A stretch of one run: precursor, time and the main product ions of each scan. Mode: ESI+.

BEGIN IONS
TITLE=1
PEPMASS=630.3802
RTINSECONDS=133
100.112 3
119.085 7
184.073 3
263.131 4
416.259 3
477.215 3
531.276 8
553.257 31
569.230 100
581.247 8
598.297 14
598.381 10
598.463 7
630.379 48
END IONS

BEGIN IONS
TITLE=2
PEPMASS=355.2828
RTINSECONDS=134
123.119 1
149.126 1
161.134 1
189.154 1
245.226 2
263.237 6
295.191 3
313.205 22
331.217 26
332.216 1
337.186 1
337.278 7
349.222 1
355.282 100
END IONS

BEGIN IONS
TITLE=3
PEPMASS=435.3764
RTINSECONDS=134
59.064 7
313.204 26
331.214 35
349.221 3
355.206 6
355.286 2
373.227 10
373.268 4
399.309 100
415.239 3
415.283 37
435.381 8
END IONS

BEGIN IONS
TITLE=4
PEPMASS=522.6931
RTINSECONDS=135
104.107 18
125.000 5
184.073 100
323.041 4
378.096 10
379.097 8
399.307 14
415.282 5
434.159 4
435.161 10
491.228 19
504.346 21
508.375 72
508.463 4
END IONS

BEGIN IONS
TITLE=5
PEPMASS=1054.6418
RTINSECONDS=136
184.073 10
506.362 2
524.372 100
547.333 4
716.553 5
721.506 12
760.576 18
1054.636 14
END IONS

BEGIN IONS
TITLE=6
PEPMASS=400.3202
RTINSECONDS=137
119.085 7
143.070 3
147.080 3
264.236 9
327.134 7
333.300 9
334.254 4
335.212 7
338.286 7
350.344 3
356.282 4
382.325 4
383.202 100
383.331 53
END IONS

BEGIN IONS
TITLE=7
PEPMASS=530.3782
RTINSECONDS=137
86.098 2
131.006 1
149.017 1
274.274 4
327.139 1
338.273 1
341.303 16
347.316 3
383.199 5
383.220 1
383.331 3
400.312 37
471.305 27
530.381 100
END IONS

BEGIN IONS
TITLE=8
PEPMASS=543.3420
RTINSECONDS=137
341.304 20
347.317 6
383.200 3
400.313 12
471.307 36
530.379 100
END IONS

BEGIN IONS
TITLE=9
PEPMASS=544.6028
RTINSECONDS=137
104.108 13
146.982 5
184.073 27
240.098 4
339.290 3
341.305 20
347.317 4
383.320 2
400.310 8
471.303 30
485.262 41
506.373 3
526.329 6
530.380 100
END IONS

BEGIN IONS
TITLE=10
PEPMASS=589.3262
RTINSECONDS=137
59.063 22
184.072 3
341.314 2
400.311 1
471.305 4
471.344 1
485.267 12
526.333 2
530.376 7
543.340 2
544.338 31
587.433 1
587.544 1
589.328 100
END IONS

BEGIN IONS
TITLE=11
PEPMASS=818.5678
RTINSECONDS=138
133.086 2
177.113 3
371.231 2
415.256 26
546.357 4
562.319 3
589.328 2
589.432 4
611.474 4
628.502 99
815.939 2
818.561 100
END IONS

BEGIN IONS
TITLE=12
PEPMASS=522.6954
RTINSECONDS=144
86.099 2
104.108 12
125.001 7
184.073 100
339.292 6
341.308 2
445.268 4
504.346 22
506.361 3
520.682 5
END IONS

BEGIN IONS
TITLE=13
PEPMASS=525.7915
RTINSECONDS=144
86.097 4
104.108 19
105.111 5
125.000 8
184.074 100
185.077 25
342.309 5
507.365 38
508.367 2
523.700 3
END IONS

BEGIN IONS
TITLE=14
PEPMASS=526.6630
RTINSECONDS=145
86.097 4
104.108 20
105.111 8
125.000 6
184.074 100
185.077 40
186.078 27
342.309 2
343.313 5
449.295 2
508.369 55
524.700 5
END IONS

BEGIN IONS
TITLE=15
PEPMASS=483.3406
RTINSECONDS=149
216.063 2
236.150 3
311.314 9
332.153 3
341.305 14
342.309 100
422.274 8
465.317 30
END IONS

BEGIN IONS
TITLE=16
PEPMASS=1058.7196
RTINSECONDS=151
487.281 3
501.376 58
506.363 2
524.373 31
525.376 4
538.389 3
546.355 17
547.357 2
1047.736 100
1048.742 30
1058.728 97
END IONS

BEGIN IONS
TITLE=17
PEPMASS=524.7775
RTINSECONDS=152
86.098 5
104.108 20
125.000 8
184.074 100
185.076 3
258.111 2
341.306 6
447.288 2
506.363 36
507.366 4
522.699 3
END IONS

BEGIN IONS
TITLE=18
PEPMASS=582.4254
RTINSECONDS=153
184.073 12
341.305 5
487.280 39
506.362 6
524.372 100
546.353 27
582.426 9
END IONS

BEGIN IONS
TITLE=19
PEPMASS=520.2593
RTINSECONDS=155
184.073 8
279.232 8
310.310 10
321.029 11
341.306 92
377.092 33
421.273 7
433.152 17
457.350 8
464.315 28
482.325 100
482.410 4
503.234 27
520.256 6
END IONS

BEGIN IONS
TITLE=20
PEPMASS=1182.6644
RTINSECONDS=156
337.024 7
393.087 7
469.117 5
487.279 5
525.181 22
546.355 100
547.357 3
581.244 45
637.306 17
1182.655 54
END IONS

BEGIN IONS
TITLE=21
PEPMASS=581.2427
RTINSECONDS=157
184.073 10
337.024 8
393.085 7
469.116 5
525.181 19
532.378 6
533.280 3
550.386 63
581.242 100
END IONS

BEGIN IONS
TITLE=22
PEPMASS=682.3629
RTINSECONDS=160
525.180 2
581.242 9
637.307 17
659.288 49
682.365 100
END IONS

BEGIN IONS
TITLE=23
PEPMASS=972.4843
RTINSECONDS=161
525.182 3
581.245 19
582.249 3
637.306 100
638.314 27
654.334 33
655.339 7
972.488 16
END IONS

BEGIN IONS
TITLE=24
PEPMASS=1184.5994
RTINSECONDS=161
119.085 3
397.203 5
411.182 2
525.182 3
531.276 100
548.302 10
581.245 15
582.247 3
637.307 50
638.311 9
654.333 3
1184.603 36
END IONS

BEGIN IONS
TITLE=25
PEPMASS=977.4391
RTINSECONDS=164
531.276 7
659.289 100
660.293 16
977.442 28
END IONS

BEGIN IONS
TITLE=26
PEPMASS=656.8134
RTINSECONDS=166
337.024 8
393.087 7
469.119 5
525.181 20
526.184 5
527.187 10
581.243 52
582.247 10
583.250 40
584.252 12
637.305 52
638.311 7
639.313 100
640.315 39
END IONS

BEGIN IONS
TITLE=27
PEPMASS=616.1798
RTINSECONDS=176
184.074 8
498.156 3
520.377 4
538.387 50
557.163 15
614.209 1
616.177 100
END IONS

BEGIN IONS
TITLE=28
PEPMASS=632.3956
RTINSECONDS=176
102.128 5
497.155 2
498.153 4
538.392 3
557.164 19
614.168 2
616.177 100
632.395 17
END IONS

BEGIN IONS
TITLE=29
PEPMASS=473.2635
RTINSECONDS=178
239.146 4
294.317 34
310.946 2
312.325 14
312.344 3
392.291 4
448.320 15
449.376 3
466.329 100
466.407 14
466.433 3
473.257 19
END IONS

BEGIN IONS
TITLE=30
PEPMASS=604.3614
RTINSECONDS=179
74.098 7
119.083 4
159.081 7
175.014 2
184.072 7
483.194 10
521.378 7
531.269 5
538.388 2
539.257 49
539.389 100
546.351 6
563.243 3
604.359 28
END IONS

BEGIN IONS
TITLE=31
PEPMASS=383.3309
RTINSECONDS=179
135.115 3
149.133 4
153.136 2
157.103 4
222.233 2
247.243 11
265.253 31
265.276 2
283.268 5
339.291 29
357.301 28
374.202 4
374.327 8
383.331 100
END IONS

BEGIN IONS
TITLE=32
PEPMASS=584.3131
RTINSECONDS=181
159.079 23
175.016 4
231.081 5
253.120 5
355.052 5
357.066 6
371.099 6
373.102 15
483.194 17
539.255 100
556.270 18
556.298 4
556.446 13
584.317 36
END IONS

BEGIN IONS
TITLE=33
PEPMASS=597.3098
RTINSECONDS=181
59.064 16
159.078 4
231.077 10
253.122 5
373.098 5
455.124 7
483.188 15
539.256 100
556.277 6
556.460 7
584.196 10
584.316 53
584.475 5
597.305 72
END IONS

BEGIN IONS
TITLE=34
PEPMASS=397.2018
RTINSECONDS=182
55.058 2
119.085 100
133.061 14
135.079 13
135.092 25
263.120 10
397.206 81
END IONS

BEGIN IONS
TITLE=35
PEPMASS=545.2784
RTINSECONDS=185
149.026 10
165.028 5
183.039 21
229.002 54
284.296 46
379.103 19
433.789 2
435.173 100
436.167 8
545.283 61
END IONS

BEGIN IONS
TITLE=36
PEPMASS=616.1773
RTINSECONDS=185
435.172 2
459.159 1
498.150 3
557.166 14
569.231 46
569.425 1
616.178 100
END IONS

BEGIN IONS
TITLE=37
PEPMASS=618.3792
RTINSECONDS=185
88.076 4
88.112 34
119.084 5
161.132 5
397.204 3
531.277 9
531.306 3
557.165 24
557.202 3
559.167 3
569.235 13
573.321 6
616.178 100
618.379 69
END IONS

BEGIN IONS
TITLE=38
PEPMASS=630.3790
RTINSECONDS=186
100.113 9
119.084 16
133.065 6
263.131 5
531.275 63
557.171 9
559.173 8
569.226 6
573.325 8
616.178 36
616.385 5
618.184 41
618.379 82
630.388 100
END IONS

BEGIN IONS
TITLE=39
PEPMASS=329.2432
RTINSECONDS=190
59.061 1
98.986 2
152.062 4
153.069 4
168.054 1
174.987 3
183.086 2
233.038 4
251.048 4
327.079 17
327.288 31
329.243 100
END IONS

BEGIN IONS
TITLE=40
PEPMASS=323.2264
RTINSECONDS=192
56.966 10
127.087 4
264.233 5
323.226 100
END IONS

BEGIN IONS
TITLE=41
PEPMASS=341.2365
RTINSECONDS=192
56.982 1
217.072 2
261.172 4
323.219 7
341.235 100
END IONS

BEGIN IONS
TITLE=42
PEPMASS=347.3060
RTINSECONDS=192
165.065 14
255.262 4
263.099 9
305.989 9
323.225 5
341.090 30
341.235 100
341.326 20
347.308 20
END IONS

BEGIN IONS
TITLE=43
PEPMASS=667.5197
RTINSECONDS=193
203.142 5
219.174 100
327.220 4
341.236 4
345.229 2
580.378 6
597.400 31
607.500 5
667.519 32
END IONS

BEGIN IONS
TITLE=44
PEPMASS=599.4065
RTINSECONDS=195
219.174 86
220.178 100
221.180 40
471.260 17
526.318 2
582.380 9
599.409 82
END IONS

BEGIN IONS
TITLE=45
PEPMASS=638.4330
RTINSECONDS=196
59.063 7
582.246 2
602.357 12
618.186 5
618.331 100
621.307 2
638.429 24
END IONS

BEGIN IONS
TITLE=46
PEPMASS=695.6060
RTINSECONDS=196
350.307 6
351.310 100
580.537 3
602.360 3
618.332 17
638.316 3
638.431 12
695.601 24
END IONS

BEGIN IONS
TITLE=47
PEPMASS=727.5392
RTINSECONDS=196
327.220 9
341.239 8
345.232 7
350.305 3
351.309 40
359.247 5
383.252 7
401.257 2
443.269 22
607.500 12
667.520 100
695.362 4
695.601 7
727.544 9
END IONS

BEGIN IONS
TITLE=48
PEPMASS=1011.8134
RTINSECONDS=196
327.221 4
341.238 2
345.233 6
383.248 3
401.256 3
443.270 8
607.506 3
667.520 100
685.531 3
727.551 11
1011.814 40
END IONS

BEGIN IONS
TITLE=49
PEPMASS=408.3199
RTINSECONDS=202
81.020 6
149.023 100
167.034 15
192.135 6
206.151 5
220.166 6
221.175 10
236.162 22
250.178 52
266.173 14
279.160 8
362.305 12
367.284 59
391.286 38
END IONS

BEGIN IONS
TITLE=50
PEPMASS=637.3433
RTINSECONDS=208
184.072 18
301.141 4
353.188 5
413.265 39
560.409 9
578.419 100
581.279 8
END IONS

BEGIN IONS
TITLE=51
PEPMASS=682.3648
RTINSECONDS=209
353.189 4
393.083 3
581.265 9
637.313 100
654.332 10
682.367 52
END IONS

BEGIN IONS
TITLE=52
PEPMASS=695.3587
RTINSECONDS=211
59.063 16
177.091 18
414.273 2
415.233 3
415.253 5
496.340 14
541.332 17
580.540 11
580.564 2
600.310 2
600.383 2
600.405 9
600.453 65
695.362 100
END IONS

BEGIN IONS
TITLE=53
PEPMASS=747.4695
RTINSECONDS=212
177.091 24
276.097 18
413.271 14
414.272 9
438.198 10
506.193 56
562.252 44
580.548 13
600.312 9
618.318 100
674.380 43
695.362 76
730.444 21
747.471 33
END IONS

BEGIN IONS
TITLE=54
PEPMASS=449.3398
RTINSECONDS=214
59.062 100
149.023 30
167.032 6
279.160 6
391.285 65
436.251 4
436.340 59
436.386 5
449.335 49
END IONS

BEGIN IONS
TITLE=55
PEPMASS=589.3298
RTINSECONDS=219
59.062 19
235.152 4
279.234 5
307.116 3
395.966 3
397.199 19
401.350 3
411.174 18
531.272 100
548.469 6
559.472 13
576.336 41
576.493 5
589.325 61
END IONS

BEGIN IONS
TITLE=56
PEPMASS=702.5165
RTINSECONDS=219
133.064 3
133.088 1
177.091 35
221.116 1
491.147 1
503.286 3
503.305 1
531.271 6
576.304 1
576.336 4
589.328 12
616.168 1
685.475 1
702.516 100
END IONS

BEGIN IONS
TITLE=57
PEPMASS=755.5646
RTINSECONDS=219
126.021 4
177.091 15
365.137 7
397.285 6
462.266 12
480.280 43
498.288 23
503.286 7
576.343 3
700.280 2
702.404 2
702.515 100
738.533 11
755.566 14
END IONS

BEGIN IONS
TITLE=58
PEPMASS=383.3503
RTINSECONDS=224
267.268 5
285.279 3
298.309 4
341.306 17
359.313 6
381.299 100
END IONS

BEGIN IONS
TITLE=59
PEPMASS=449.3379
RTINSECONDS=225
59.062 63
149.023 66
167.033 7
279.161 7
301.143 8
350.383 2
391.286 56
391.351 4
413.266 100
419.372 5
436.342 55
449.340 37
END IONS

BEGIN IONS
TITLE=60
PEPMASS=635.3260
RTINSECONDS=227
163.109 3
177.129 2
219.175 7
223.050 2
271.208 3
279.113 4
361.098 3
383.331 10
401.343 37
467.136 10
523.198 19
579.264 25
594.145 2
635.327 100
END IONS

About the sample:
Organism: Mus musculus
Preparation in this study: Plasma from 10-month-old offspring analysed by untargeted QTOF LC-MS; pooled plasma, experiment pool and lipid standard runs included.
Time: 10 months
Material: plasma
Treatment: maternal control diet plus BPA
Data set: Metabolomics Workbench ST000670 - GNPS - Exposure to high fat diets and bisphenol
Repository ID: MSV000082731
